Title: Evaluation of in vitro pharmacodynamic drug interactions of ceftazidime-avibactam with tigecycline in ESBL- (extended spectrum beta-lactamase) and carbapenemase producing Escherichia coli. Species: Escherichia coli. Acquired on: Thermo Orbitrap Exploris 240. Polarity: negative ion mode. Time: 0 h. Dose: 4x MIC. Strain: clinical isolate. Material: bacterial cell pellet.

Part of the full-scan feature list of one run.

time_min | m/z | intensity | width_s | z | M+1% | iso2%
7.48 | 278.975 | 3.1e5 | 16 | - | - | -
7.48 | 154.948 | 2.2e5 | 14 | - | - | -
7.48 | 275.982 | 1.8e5 | 16 | - | - | -
7.48 | 275.935 | 1.5e5 | 17 | - | - | -
7.48 | 434.893 | 8.2e4 | 16 | - | - | -
7.48 | 280.938 | 7.9e4 | 23 | - | - | -
7.49 | 252.942 | 5.5e5 | 17 | - | - | -
7.49 | 234.931 | 1.8e5 | 19 | - | - | -
7.49 | 196.994 | 1.7e5 | 14 | - | - | -
7.49 | 166.984 | 1.6e5 | 18 | - | - | -
7.49 | 199.954 | 1.4e5 | 14 | 1 | 21 | -
7.49 | 251.945 | 1.4e5 | 16 | - | - | -
7.49 | 133.052 | 1.3e5 | 4 | - | - | -
7.49 | 265.038 | 1.1e5 | 13 | - | - | -
7.49 | 236.106 | 1.0e5 | 17 | - | - | -
7.49 | 281.010 | 9.3e4 | 11 | - | - | -
7.49 | 186.091 | 8.8e4 | 4 | - | - | -
7.49 | 175.001 | 8.8e4 | 15 | - | - | -
7.49 | 186.080 | 8.0e4 | 5 | - | - | -
7.49 | 360.935 | 7.8e4 | 15 | - | - | -
7.50 | 300.968 | 2.7e5 | 22 | - | - | -
7.50 | 313.909 | 2.0e5 | 21 | - | - | -
7.50 | 174.964 | 1.3e5 | 13 | - | - | -
7.50 | 217.030 | 9.8e4 | 16 | - | - | -
7.50 | 356.916 | 7.8e4 | 15 | 1 | 35 | -
7.50 | 260.918 | 7.6e4 | 16 | - | - | -
7.50 | 103.040 | 7.4e4 | 9 | - | - | -
7.51 | 108.902 | 4.2e5 | 31 | - | - | -
7.51 | 224.061 | 2.6e5 | 7 | - | - | -
7.51 | 268.902 | 1.2e5 | 14 | - | - | -
7.51 | 222.968 | 1.2e5 | 22 | - | - | -
7.51 | 253.942 | 1.1e5 | 13 | - | - | -
7.51 | 328.169 | 9.1e4 | 14 | - | - | -
7.51 | 216.965 | 9.1e4 | 17 | - | - | -
7.51 | 302.928 | 8.7e4 | 14 | - | - | -
7.52 | 314.958 | 1.0e6 | 7 | - | - | -
7.52 | 180.067 | 9.7e5 | 7 | 1 | 8 | -
7.52 | 280.010 | 8.6e5 | 11 | - | - | -
7.52 | 222.064 | 7.5e5 | 7 | - | - | -
7.52 | 316.955 | 6.3e5 | 8 | - | - | -
7.52 | 282.007 | 6.3e5 | 11 | - | - | -
7.52 | 173.831 | 3.4e5 | 14 | - | - | -
7.52 | 313.960 | 3.2e5 | 7 | - | - | -
7.52 | 220.971 | 2.8e5 | 25 | - | - | -
7.52 | 215.033 | 2.6e5 | 15 | - | - | -
7.52 | 315.957 | 2.4e5 | 8 | - | - | -
7.52 | 244.045 | 2.3e5 | 6 | - | - | -
7.52 | 254.939 | 2.1e5 | 16 | - | - | -
7.52 | 173.004 | 2.0e5 | 16 | - | - | -
7.52 | 96.922 | 1.7e5 | 16 | - | - | -
7.52 | 284.004 | 1.6e5 | 11 | - | - | -
7.52 | 321.951 | 1.4e5 | 5 | - | - | -
7.52 | 200.951 | 1.0e5 | 14 | - | - | -
7.52 | 203.104 | 9.7e4 | 4 | - | - | -
7.52 | 173.958 | 9.7e4 | 13 | - | - | -
7.52 | 323.949 | 9.6e4 | 6 | - | - | -
7.52 | 262.017 | 9.3e4 | 8 | - | - | -
7.52 | 264.064 | 8.4e4 | 5 | - | - | -
7.52 | 368.038 | 8.3e4 | 9 | - | - | -
7.52 | 236.928 | 7.8e4 | 16 | - | - | -
7.52 | 243.028 | 7.3e4 | 9 | - | - | -
7.54 | 250.982 | 7.2e5 | 14 | - | - | -
7.54 | 232.925 | 6.3e5 | 17 | - | - | -
7.54 | 286.912 | 6.1e5 | 24 | - | - | -
7.54 | 185.084 | 5.6e5 | 7 | - | - | -
7.54 | 252.979 | 2.7e5 | 16 | - | - | -
7.54 | 260.019 | 2.5e5 | 7 | - | - | -
7.54 | 241.031 | 1.8e5 | 11 | - | - | -
7.54 | 169.060 | 1.5e5 | 7 | - | - | -
7.54 | 319.008 | 1.5e5 | 12 | - | - | -
7.54 | 300.041 | 1.3e5 | 6 | - | - | -
7.54 | 70.946 | 1.2e5 | 13 | - | - | -
7.54 | 317.953 | 1.2e5 | 7 | - | - | -
7.54 | 328.959 | 1.1e5 | 13 | - | - | -
7.54 | 364.890 | 1.1e5 | 3 | - | - | -
7.54 | 72.943 | 1.0e5 | 13 | - | - | -
7.54 | 319.954 | 9.6e4 | 6 | - | - | -
7.54 | 233.924 | 8.2e4 | 19 | - | - | -
7.54 | 378.019 | 7.7e4 | 6 | - | - | -
7.54 | 197.057 | 7.6e4 | 6 | - | - | -
7.54 | 310.902 | 7.5e4 | 15 | - | - | -
7.54 | 251.981 | 7.5e4 | 12 | - | - | -
7.54 | 292.892 | 7.4e4 | 16 | - | - | -
7.55 | 117.019 | 1.7e6 | 4 | - | - | -
7.55 | 133.052 | 7.9e5 | 3 | - | - | -
7.55 | 431.127 | 1.7e5 | 7 | - | - | -
7.55 | 318.952 | 9.8e4 | 7 | - | - | -
7.55 | 433.124 | 7.5e4 | 7 | - | - | -
7.56 | 198.955 | 1.6e6 | 14 | - | - | -
7.56 | 174.829 | 1.2e6 | 3 | - | - | -
7.56 | 197.958 | 4.0e5 | 14 | - | - | -
7.56 | 231.072 | 1.8e5 | 7 | - | - | -
7.56 | 222.991 | 1.2e5 | 20 | - | - | -
7.56 | 241.002 | 1.1e5 | 15 | - | - | -
7.56 | 306.077 | 9.1e4 | 11 | - | - | -
7.57 | 229.083 | 7.2e5 | 6 | 1 | 12 | -
7.57 | 311.912 | 2.3e5 | 19 | - | - | -
7.57 | 199.046 | 2.3e5 | 12 | - | - | -
7.57 | 185.057 | 1.6e5 | 6 | - | - | -
7.57 | 276.057 | 1.2e5 | 7 | - | - | -
7.57 | 154.061 | 8.8e4 | 9 | - | - | -
7.57 | 379.910 | 8.0e4 | 13 | - | - | -
7.59 | 117.019 | 1.8e6 | 6 | 1 | 5 | -
7.59 | 145.051 | 1.3e5 | 11 | - | - | -
7.60 | 168.914 | 1.8e5 | 42 | - | - | -
7.60 | 144.870 | 1.7e5 | 21 | - | - | -
7.61 | 164.840 | 1.8e6 | 2 | - | - | -
7.61 | 250.945 | 9.8e4 | 18 | - | - | -
7.63 | 132.887 | 1.0e6 | 11 | - | - | -
7.63 | 210.932 | 9.4e5 | 28 | - | - | -
7.63 | 288.909 | 2.7e5 | 23 | - | - | -
7.63 | 174.964 | 9.1e4 | 22 | - | - | -
7.64 | 208.935 | 2.3e6 | 28 | - | - | -
7.64 | 152.937 | 2.8e5 | 32 | - | - | -
7.64 | 209.934 | 2.4e5 | 27 | 1 | 18 | 36
7.64 | 287.912 | 7.7e4 | 21 | - | - | -
7.65 | 164.840 | 2.1e6 | 3 | - | - | -
7.65 | 159.906 | 9.6e5 | 3 | - | - | -
7.65 | 164.836 | 6.9e5 | 3 | - | - | -
7.65 | 224.040 | 2.4e5 | 8 | - | - | -
7.65 | 217.020 | 1.1e5 | 15 | - | - | -
7.66 | 132.868 | 5.3e5 | 17 | - | - | -
7.67 | 156.044 | 9.4e5 | 6 | 1 | 5 | 37
7.67 | 161.903 | 1.0e5 | 8 | - | - | -
7.67 | 167.837 | 1.0e5 | 25 | - | - | -
7.68 | 164.836 | 7.2e5 | 8 | - | - | -
7.68 | 176.826 | 6.3e5 | 12 | - | - | -
7.68 | 154.058 | 4.0e5 | 59 | - | - | -
7.68 | 156.991 | 2.6e5 | 9 | - | - | -
7.68 | 259.816 | 2.1e5 | 8 | - | - | -
7.68 | 202.026 | 1.5e5 | 11 | - | - | -
7.68 | 146.046 | 1.5e5 | 5 | - | - | -
7.68 | 206.975 | 1.2e5 | 7 | - | - | -
7.68 | 180.088 | 1.1e5 | 6 | - | - | -
7.68 | 176.830 | 8.1e4 | 4 | - | - | -
7.69 | 174.829 | 1.6e6 | 10 | - | - | -
7.69 | 134.895 | 1.1e6 | 8 | - | - | -
7.69 | 132.868 | 5.8e5 | 7 | - | - | -
7.69 | 179.956 | 2.5e5 | 9 | 1 | 16 | 44
7.69 | 235.974 | 1.3e5 | 9 | - | - | -
7.69 | 501.159 | 9.6e4 | 11 | 2 | 63 | -
7.69 | 221.843 | 9.1e4 | 9 | - | - | -
7.69 | 123.902 | 7.9e4 | 8 | - | - | -
7.70 | 159.906 | 1.2e6 | 4 | 1 | 7 | -
7.70 | 166.836 | 8.5e5 | 11 | - | - | -
7.70 | 217.003 | 6.6e5 | 11 | - | - | -
7.70 | 257.819 | 6.2e5 | 8 | - | - | -
7.70 | 255.822 | 6.0e5 | 9 | - | - | -
7.70 | 173.831 | 4.1e5 | 6 | - | - | -
7.70 | 186.925 | 3.1e5 | 7 | - | - | -
7.70 | 194.906 | 2.3e5 | 12 | - | - | -
7.70 | 203.023 | 1.6e5 | 10 | - | - | -
7.70 | 219.846 | 1.3e5 | 8 | - | - | -
7.70 | 234.976 | 1.1e5 | 10 | - | - | -
7.71 | 61.018 | 1.7e6 | 10 | - | - | -
7.71 | 141.017 | 9.8e5 | 11 | - | - | -
7.72 | 182.933 | 1.3e5 | 5 | - | - | -
7.73 | 500.658 | 1.8e5 | 14 | 1 | 33 | -
7.74 | 60.017 | 2.0e6 | 4 | - | - | -
7.74 | 336.899 | 1.4e5 | 6 | 1 | 20 | -
7.74 | 174.840 | 8.0e4 | 13 | - | - | -
7.76 | 172.843 | 8.3e4 | 12 | - | - | -
7.78 | 311.912 | 1.4e5 | 7 | - | - | -
7.79 | 61.018 | 1.4e6 | 2 | - | - | -
7.79 | 275.935 | 1.0e5 | 15 | - | - | -
7.80 | 117.019 | 1.7e6 | 2 | - | - | -
7.80 | 276.932 | 3.4e5 | 16 | - | - | -
7.80 | 136.863 | 8.2e4 | 4 | - | - | -
7.81 | 117.019 | 2.0e6 | 3 | - | - | -
7.82 | 116.035 | 1.8e5 | 5 | - | - | -
7.85 | 164.837 | 3.2e5 | 3 | - | - | -
7.85 | 70.946 | 1.4e5 | 9 | - | - | -
7.85 | 140.976 | 8.1e4 | 9 | - | - | -
7.86 | 133.052 | 5.0e5 | 7 | - | - | -
7.86 | 187.098 | 4.0e5 | 11 | - | - | -
7.86 | 145.051 | 3.3e5 | 11 | - | - | -
7.86 | 72.943 | 1.0e5 | 10 | - | - | -
7.87 | 99.009 | 1.4e5 | 9 | - | - | -
7.87 | 215.129 | 1.2e5 | 10 | - | - | -
7.87 | 121.033 | 9.2e4 | 11 | - | - | -
7.88 | 73.030 | 7.1e5 | 13 | - | - | -
7.88 | 131.035 | 3.2e5 | 11 | - | - | -
7.88 | 159.066 | 1.6e5 | 12 | - | - | -
7.89 | 116.035 | 3.3e5 | 12 | 1 | 9 | 11
7.89 | 173.082 | 2.9e5 | 12 | - | - | -
7.89 | 88.004 | 2.1e5 | 15 | - | - | -
7.89 | 102.020 | 1.1e5 | 9 | - | - | -
7.89 | 129.020 | 8.6e4 | 11 | - | - | -
7.89 | 63.993 | 7.8e4 | 11 | - | - | -
7.89 | 145.062 | 7.3e4 | 12 | - | - | -
7.89 | 129.033 | 7.3e4 | 11 | - | - | -
7.90 | 105.019 | 1.9e5 | 11 | - | - | -
7.90 | 201.113 | 1.2e5 | 11 | 1 | 12 | -
7.90 | 135.031 | 9.3e4 | 19 | - | - | -
7.91 | 164.840 | 7.3e5 | 5 | - | - | -
7.91 | 75.009 | 4.2e5 | 23 | - | - | -
7.92 | 98.025 | 1.1e5 | 22 | - | - | -
7.92 | 186.114 | 8.6e4 | 40 | - | - | -
7.92 | 144.030 | 8.0e4 | 10 | - | - | -
7.93 | 112.986 | 2.5e5 | 16 | - | - | -
7.93 | 329.923 | 1.7e5 | 7 | - | - | -
7.93 | 151.026 | 1.7e5 | 13 | - | - | -
7.93 | 142.051 | 1.2e5 | 14 | - | - | -
7.93 | 257.925 | 1.2e5 | 8 | - | - | -
7.93 | 173.831 | 9.2e4 | 6 | - | - | -
7.94 | 258.921 | 3.6e5 | 17 | - | - | -
7.94 | 331.919 | 1.6e5 | 6 | - | - | -
7.95 | 164.840 | 1.2e6 | 2 | - | - | -
7.95 | 87.009 | 1.9e5 | 39 | - | - | -
7.96 | 286.912 | 2.0e5 | 7 | - | - | -
7.96 | 250.982 | 1.7e5 | 6 | - | - | -
7.96 | 185.928 | 1.5e5 | 2 | - | - | -
7.96 | 313.909 | 1.1e5 | 6 | - | - | -
7.96 | 288.909 | 9.4e4 | 6 | - | - | -
7.96 | 278.975 | 9.2e4 | 5 | - | - | -
7.96 | 252.979 | 7.4e4 | 5 | - | - | -
7.97 | 128.892 | 2.2e6 | 10 | - | - | -
7.97 | 159.906 | 1.3e6 | 2 | 1 | 9 | 7
7.97 | 208.935 | 1.2e6 | 5 | - | - | -
7.97 | 134.895 | 1.1e6 | 2 | - | - | -
7.97 | 210.932 | 4.9e5 | 5 | - | - | -
7.97 | 276.978 | 2.7e5 | 5 | - | - | -
7.97 | 176.981 | 2.5e5 | 45 | 1 | 6 | -
7.97 | 300.968 | 1.5e5 | 5 | - | - | -
7.97 | 187.073 | 1.1e5 | 4 | - | - | -
7.97 | 209.934 | 9.8e4 | 5 | - | - | -
7.97 | 271.228 | 9.7e4 | 34 | - | - | -
7.97 | 146.046 | 8.2e4 | 8 | - | - | -
7.97 | 119.035 | 7.8e4 | 80 | - | - | -
7.98 | 163.841 | 2.3e6 | 6 | - | - | -
7.98 | 162.843 | 2.1e6 | 5 | - | - | -
7.98 | 164.840 | 2.0e6 | 2 | - | - | -
7.98 | 167.835 | 7.4e5 | 5 | - | - | -
7.98 | 166.835 | 6.5e5 | 4 | 1 | 20 | 42
7.98 | 194.906 | 2.5e5 | 4 | - | - | -
7.98 | 179.956 | 2.4e5 | 4 | 1 | 14 | 42
7.98 | 297.244 | 2.0e5 | 34 | - | - | -
7.98 | 135.895 | 1.3e5 | 5 | - | - | -
7.98 | 215.033 | 8.9e4 | 7 | - | - | -
7.98 | 194.956 | 7.5e4 | 9 | - | - | -
7.99 | 186.925 | 5.9e5 | 4 | - | - | -
7.99 | 166.836 | 5.2e5 | 4 | - | - | -
7.99 | 136.892 | 3.3e5 | 6 | - | - | -
7.99 | 269.212 | 3.0e5 | 74 | 1 | 18 | -
7.99 | 206.975 | 2.5e5 | 3 | 1 | 21 | 10
7.99 | 61.988 | 1.2e5 | 4 | - | - | -
7.99 | 90.019 | 9.9e4 | 18 | - | - | -
7.99 | 183.927 | 9.7e4 | 3 | - | - | -
7.99 | 191.858 | 9.1e4 | 3 | - | - | -
7.99 | 169.832 | 7.2e4 | 5 | - | - | -
8.00 | 164.836 | 9.2e5 | 4 | - | - | -
8.00 | 132.868 | 6.9e5 | 7 | - | - | -
8.00 | 176.826 | 4.6e5 | 4 | - | - | -
8.00 | 134.866 | 2.5e5 | 5 | - | - | -
8.00 | 192.959 | 2.3e5 | 7 | - | - | -
8.00 | 210.946 | 1.6e5 | 3 | - | - | -
8.00 | 189.862 | 1.5e5 | 4 | - | - | -
8.00 | 256.822 | 1.4e5 | 3 | - | - | -
8.00 | 178.978 | 1.3e5 | 6 | - | - | -
8.00 | 160.844 | 1.3e5 | 7 | - | - | -
8.00 | 169.834 | 1.3e5 | 4 | - | - | -
8.00 | 102.056 | 1.2e5 | 9 | - | - | -
8.00 | 119.947 | 1.1e5 | 5 | - | - | -
8.00 | 164.072 | 7.4e4 | 12 | - | - | -
8.01 | 197.808 | 2.2e6 | 4 | 1 | 3 | 44
8.01 | 195.811 | 1.6e6 | 4 | 1 | 2 | -
8.01 | 259.816 | 6.7e5 | 3 | - | - | -
8.01 | 83.025 | 5.3e5 | 15 | - | - | -
8.01 | 153.869 | 4.4e5 | 3 | - | - | -
8.01 | 134.865 | 4.1e5 | 6 | - | - | -
8.01 | 110.899 | 3.9e5 | 7 | - | - | -
8.01 | 155.866 | 3.3e5 | 3 | - | - | -
8.01 | 132.947 | 3.3e5 | 3 | - | - | -
8.01 | 201.802 | 1.9e5 | 5 | - | - | -
8.01 | 136.863 | 1.7e5 | 6 | - | - | -
8.01 | 221.843 | 1.6e5 | 3 | - | - | -
8.01 | 146.966 | 1.4e5 | 3 | - | - | -
8.01 | 123.902 | 1.2e5 | 6 | - | - | -
8.01 | 105.990 | 9.7e4 | 5 | - | - | -
8.01 | 118.970 | 9.4e4 | 9 | - | - | -
8.01 | 147.068 | 8.9e4 | 16 | - | - | -
8.01 | 334.694 | 8.9e4 | 2 | - | - | -
8.01 | 316.723 | 8.5e4 | 3 | - | - | -
8.01 | 332.697 | 8.0e4 | 3 | - | - | -
8.01 | 258.764 | 7.7e4 | 2 | - | - | -
8.01 | 86.000 | 7.6e4 | 4 | - | - | -
8.02 | 89.024 | 1.2e6 | 52 | - | - | -
8.02 | 108.902 | 5.9e5 | 3 | - | - | -
8.02 | 157.994 | 2.8e5 | 2 | - | - | -
8.03 | 116.973 | 2.6e5 | 9 | - | - | -
8.03 | 101.025 | 1.3e5 | 53 | - | - | -
8.03 | 196.994 | 9.9e4 | 4 | - | - | -
8.03 | 94.965 | 9.8e4 | 3 | - | - | -
8.04 | 221.031 | 4.8e5 | 2 | - | - | -
8.04 | 352.213 | 1.5e5 | 2 | - | - | -
8.04 | 404.831 | 9.1e4 | 8 | - | - | -
8.06 | 134.943 | 8.9e5 | 3 | - | - | -
8.06 | 158.995 | 2.9e5 | 2 | - | - | -
8.06 | 402.833 | 9.9e4 | 6 | - | - | -
8.06 | 304.856 | 9.2e4 | 7 | - | - | -
8.06 | 410.904 | 8.5e4 | 12 | - | - | -
8.07 | 156.986 | 3.1e5 | 4 | - | - | -
8.07 | 159.965 | 1.9e5 | 16 | - | - | -
8.07 | 412.958 | 1.7e5 | 11 | - | - | -
8.07 | 314.980 | 1.6e5 | 17 | - | - | -
8.07 | 156.984 | 1.1e5 | 8 | - | - | -
8.07 | 502.808 | 8.8e4 | 6 | - | - | -
8.07 | 121.030 | 8.0e4 | 51 | - | - | -
8.07 | 136.942 | 7.3e4 | 8 | - | - | -
8.08 | 156.964 | 3.6e5 | 7 | - | - | -
8.08 | 157.017 | 3.3e5 | 5 | - | - | -
8.08 | 299.003 | 3.1e5 | 14 | 1 | 12 | 24
8.08 | 332.896 | 8.9e4 | 7 | - | - | -
8.08 | 355.920 | 8.2e4 | 6 | - | - | -
8.09 | 328.901 | 9.7e5 | 7 | 1 | 8 | 55
8.09 | 426.878 | 9.4e5 | 7 | 1 | 9 | 64
8.09 | 524.855 | 6.4e5 | 6 | 1 | 11 | 63
8.09 | 230.923 | 1.8e5 | 7 | - | - | -
8.09 | 118.931 | 1.4e5 | 8 | - | - | -
8.09 | 254.221 | 1.1e5 | 51 | - | - | -
8.09 | 116.072 | 9.3e4 | 36 | - | - | -
8.09 | 322.955 | 8.1e4 | 12 | - | - | -
8.09 | 227.202 | 7.7e4 | 53 | - | - | -
8.10 | 134.944 | 9.1e5 | 5 | - | - | -
8.10 | 744.853 | 5.6e5 | 6 | 1 | 13 | 57
8.10 | 622.831 | 3.8e5 | 6 | 1 | 18 | 73
8.10 | 436.946 | 1.6e5 | 9 | - | - | -
8.10 | 430.873 | 1.3e5 | 6 | - | - | -
8.10 | 408.912 | 1.1e5 | 8 | - | - | -
8.10 | 453.897 | 1.1e5 | 7 | - | - | -
8.10 | 314.885 | 7.9e4 | 7 | - | - | -
8.10 | 728.878 | 7.8e4 | 7 | - | - | -
8.10 | 128.960 | 7.6e4 | 5 | - | - | -
8.10 | 820.783 | 7.3e4 | 6 | - | - | -
8.11 | 646.876 | 1.6e6 | 5 | 1 | 15 | 42
8.11 | 338.930 | 1.1e6 | 7 | 1 | 9 | 22
8.11 | 436.907 | 1.0e6 | 6 | 1 | 10 | 30
8.11 | 534.883 | 6.3e5 | 5 | 1 | 12 | 35
8.11 | 240.952 | 2.9e5 | 7 | - | - | -
8.11 | 454.918 | 2.7e5 | 5 | - | - | -
8.11 | 396.980 | 2.3e5 | 11 | 1 | 22 | 41
8.11 | 494.957 | 2.3e5 | 9 | 1 | 26 | -
8.11 | 842.829 | 2.2e5 | 4 | 1 | 28 | 58
8.11 | 356.942 | 2.0e5 | 5 | - | - | -
8.11 | 720.808 | 1.9e5 | 6 | 1 | 30 | 87
8.11 | 730.837 | 1.4e5 | 6 | - | - | -
8.11 | 412.862 | 1.0e5 | 7 | - | - | -
8.11 | 818.785 | 1.0e5 | 6 | - | - | -
8.11 | 528.850 | 9.9e4 | 6 | - | - | -
8.11 | 422.891 | 9.0e4 | 7 | - | - | -
8.11 | 686.811 | 7.3e4 | 6 | - | - | -
8.12 | 336.971 | 5.7e5 | 11 | 1 | 13 | 20
8.12 | 632.860 | 3.3e5 | 6 | 1 | 20 | 49
8.12 | 532.925 | 2.8e5 | 9 | 1 | 21 | 34
8.12 | 630.902 | 1.8e5 | 7 | 1 | 15 | 36
8.12 | 552.895 | 1.5e5 | 6 | - | - | -
8.12 | 650.872 | 1.4e5 | 6 | - | - | -
8.12 | 510.934 | 1.2e5 | 9 | - | - | -
8.12 | 626.827 | 9.1e4 | 6 | - | - | -
8.12 | 414.860 | 7.9e4 | 6 | - | - | -
8.12 | 506.889 | 7.4e4 | 8 | - | - | -
8.13 | 61.018 | 2.0e6 | 8 | - | - | -
8.13 | 434.948 | 6.3e5 | 9 | 1 | 12 | -
8.13 | 732.835 | 8.1e4 | 4 | - | - | -
8.14 | 156.994 | 4.6e5 | 6 | - | - | -
8.14 | 65.015 | 1.2e5 | 33 | - | - | -
8.15 | 238.994 | 2.7e5 | 13 | - | - | -
8.15 | 420.933 | 1.2e5 | 11 | - | - | -
8.15 | 496.955 | 9.2e4 | 8 | - | - | -
8.17 | 157.019 | 2.3e5 | 3 | - | - | -
8.17 | 156.965 | 1.9e5 | 3 | - | - | -
8.18 | 61.018 | 2.0e6 | 4 | - | - | -
8.19 | 61.988 | 1.1e6 | 3 | - | - | -
8.20 | 119.017 | 2.0e5 | 5 | - | - | -
8.21 | 179.038 | 1.5e5 | 16 | - | - | -
8.21 | 266.079 | 8.7e4 | 12 | 1 | 27 | -
8.21 | 85.030 | 8.4e4 | 10 | - | - | -
8.22 | 221.031 | 4.7e5 | 5 | 1 | 6 | 8
8.22 | 352.214 | 1.7e5 | 7 | 1 | 23 | -
8.22 | 240.970 | 1.0e5 | 38 | - | - | -
8.22 | 221.155 | 8.4e4 | 7 | - | - | -
8.22 | 313.183 | 7.3e4 | 4 | - | - | -
8.23 | 127.001 | 3.1e5 | 11 | - | - | -
8.24 | 61.988 | 1.4e6 | 4 | - | - | -
8.24 | 134.047 | 9.9e4 | 51 | - | - | -
8.28 | 61.018 | 1.9e6 | 4 | - | - | -
8.28 | 132.868 | 2.5e5 | 4 | - | - | -
8.29 | 117.019 | 4.0e5 | 34 | - | - | -
8.29 | 202.026 | 2.0e5 | 42 | - | - | -
8.29 | 234.976 | 1.8e5 | 49 | - | - | -
8.32 | 235.974 | 2.3e5 | 49 | - | - | -
8.33 | 61.988 | 2.0e6 | 4 | - | - | -
8.34 | 83.025 | 5.7e5 | 4 | 1 | 3 | -
8.35 | 61.018 | 1.9e6 | 11 | - | - | -
8.36 | 201.026 | 1.7e6 | 27 | - | - | -
8.36 | 217.003 | 1.3e6 | 26 | - | - | -
8.36 | 143.992 | 1.0e5 | 13 | - | - | -
8.38 | 156.993 | 1.5e5 | 3 | - | - | -
8.38 | 187.010 | 8.4e4 | 39 | 1 | 19 | -
8.39 | 61.018 | 1.9e6 | 4 | - | - | -
